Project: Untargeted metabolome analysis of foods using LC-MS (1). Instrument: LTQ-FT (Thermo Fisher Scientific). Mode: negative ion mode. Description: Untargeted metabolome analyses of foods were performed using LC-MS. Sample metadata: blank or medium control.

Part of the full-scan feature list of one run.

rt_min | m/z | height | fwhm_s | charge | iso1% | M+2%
35.55 | 690.501 | 1.6e3 | 36 | - | - | -
35.55 | 394.581 | 8.8e2 | 47 | - | - | -
35.55 | 1104.781 | 6.1e2 | 25 | - | - | -
35.61 | 613.757 | 1.4e3 | 14 | - | - | -
35.61 | 394.561 | 7.0e2 | 19 | - | - | -
35.61 | 460.318 | 5.9e2 | 14 | - | - | -
35.68 | 552.406 | 1.1e3 | 38 | - | - | -
35.80 | 789.140 | 1.3e3 | 38 | - | - | -
35.80 | 424.933 | 8.8e2 | 58 | - | - | -
35.80 | 1380.957 | 8.3e2 | 25 | - | - | -
35.80 | 394.581 | 7.4e2 | 15 | - | - | -
35.80 | 460.343 | 6.7e2 | 15 | - | - | -
35.80 | 502.192 | 6.5e2 | 24 | - | - | -
35.80 | 920.658 | 6.0e2 | 27 | - | - | -
35.86 | 340.834 | 5.8e2 | 22 | - | - | -
35.98 | 613.774 | 1.2e3 | 26 | - | - | -
35.98 | 552.397 | 7.6e2 | 30 | - | - | -
36.04 | 690.487 | 1.5e3 | 16 | - | - | -
36.04 | 789.124 | 1.1e3 | 13 | - | - | -
36.04 | 394.566 | 7.7e2 | 38 | - | - | -
36.04 | 460.326 | 5.5e2 | 52 | - | - | -
36.08 | 613.767 | 1.5e3 | 35 | - | - | -
36.08 | 552.390 | 1.1e3 | 48 | - | - | -
36.08 | 502.178 | 5.5e2 | 74 | - | - | -
36.14 | 552.381 | 8.4e2 | 38 | - | - | -
36.14 | 424.912 | 6.7e2 | 48 | - | - | -
36.14 | 394.561 | 6.0e2 | 28 | - | - | -
36.14 | 502.170 | 5.5e2 | 38 | - | - | -
36.19 | 552.366 | 9.6e2 | 13 | - | - | -
36.19 | 394.549 | 6.8e2 | 27 | - | - | -
36.26 | 690.474 | 1.4e3 | 45 | - | - | -
36.44 | 424.906 | 6.3e2 | 46 | - | - | -
36.49 | 690.495 | 1.6e3 | 39 | - | - | -
36.49 | 789.134 | 1.2e3 | 32 | - | - | -
36.49 | 920.651 | 6.2e2 | 39 | - | - | -
36.49 | 460.333 | 6.2e2 | 59 | - | - | -
36.55 | 613.774 | 1.5e3 | 39 | - | - | -
36.55 | 552.400 | 1.0e3 | 28 | - | - | -
36.55 | 1380.944 | 8.7e2 | 46 | - | - | -
36.55 | 424.926 | 7.7e2 | 21 | - | - | -
